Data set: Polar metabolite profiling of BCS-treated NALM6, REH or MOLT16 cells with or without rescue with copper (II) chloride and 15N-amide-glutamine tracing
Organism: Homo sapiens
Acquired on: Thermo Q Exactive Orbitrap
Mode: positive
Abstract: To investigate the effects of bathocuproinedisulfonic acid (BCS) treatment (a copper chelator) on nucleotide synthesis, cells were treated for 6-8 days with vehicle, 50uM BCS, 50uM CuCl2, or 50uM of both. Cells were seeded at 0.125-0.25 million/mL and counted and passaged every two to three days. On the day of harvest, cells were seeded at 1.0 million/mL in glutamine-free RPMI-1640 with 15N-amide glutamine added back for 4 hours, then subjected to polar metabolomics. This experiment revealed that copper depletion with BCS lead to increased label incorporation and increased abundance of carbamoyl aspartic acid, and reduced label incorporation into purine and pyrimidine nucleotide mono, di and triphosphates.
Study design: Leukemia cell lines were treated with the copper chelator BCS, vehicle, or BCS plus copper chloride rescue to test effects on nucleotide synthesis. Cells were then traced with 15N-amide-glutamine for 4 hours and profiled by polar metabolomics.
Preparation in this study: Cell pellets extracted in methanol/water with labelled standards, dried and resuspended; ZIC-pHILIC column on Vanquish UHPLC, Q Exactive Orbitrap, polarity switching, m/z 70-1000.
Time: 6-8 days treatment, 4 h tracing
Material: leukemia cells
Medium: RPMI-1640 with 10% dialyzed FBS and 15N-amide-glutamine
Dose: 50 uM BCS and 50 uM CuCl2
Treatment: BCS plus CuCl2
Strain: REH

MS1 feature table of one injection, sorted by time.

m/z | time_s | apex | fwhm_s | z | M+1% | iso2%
139.074 | 302 | 2.6e5 | 9 | - | - | -
173.038 | 302 | 1.9e5 | 17 | - | - | -
221.121 | 302 | 1.5e5 | 75 | - | - | -
123.092 | 302 | 9.6e4 | 36 | - | - | -
180.096 | 302 | 8.3e4 | 15 | - | - | -
173.201 | 302 | 8.1e4 | 16 | - | - | -
274.103 | 304 | 7.1e4 | 23 | - | - | -
152.017 | 305 | 6.8e4 | 10 | - | - | -
150.055 | 307 | 1.4e5 | 36 | - | - | -
353.116 | 307 | 8.2e4 | 10 | - | - | -
720.586 | 310 | 7.7e4 | 13 | - | - | -
123.079 | 311 | 7.9e5 | 7 | - | - | -
100.063 | 311 | 5.9e5 | 9 | - | - | -
125.084 | 311 | 4.3e5 | 9 | - | - | -
99.079 | 311 | 3.9e5 | 7 | - | - | -
124.092 | 311 | 3.8e5 | 35 | - | - | -
85.040 | 311 | 3.4e5 | 16 | - | - | -
82.053 | 311 | 2.4e5 | 10 | - | - | -
313.142 | 311 | 8.2e4 | 20 | - | - | -
99.068 | 311 | 7.4e4 | 12 | - | - | -
204.087 | 312 | 4.4e5 | 116 | - | - | -
158.093 | 312 | 1.5e5 | 10 | - | - | -
334.059 | 312 | 1.3e5 | 7 | - | - | -
150.066 | 312 | 1.2e5 | 12 | - | - | -
323.043 | 312 | 1.1e5 | 13 | - | - | -
280.074 | 312 | 1.0e5 | 22 | - | - | -
169.072 | 312 | 9.4e4 | 16 | - | - | -
139.062 | 312 | 8.5e4 | 25 | - | - | -
394.015 | 312 | 8.4e4 | 36 | - | - | -
223.119 | 312 | 8.3e4 | 16 | - | - | -
221.103 | 312 | 8.0e4 | 19 | - | - | -
199.119 | 312 | 7.6e4 | 13 | - | - | -
296.069 | 312 | 7.3e4 | 23 | - | - | -
256.046 | 314 | 8.6e5 | 46 | - | - | -
99.075 | 314 | 3.3e5 | 17 | - | - | -
124.091 | 314 | 3.1e5 | 48 | - | - | -
124.083 | 314 | 2.3e5 | 12 | - | - | -
227.066 | 314 | 1.1e5 | 19 | - | - | -
171.088 | 314 | 1.1e5 | 22 | - | - | -
248.076 | 314 | 9.9e4 | 26 | - | - | -
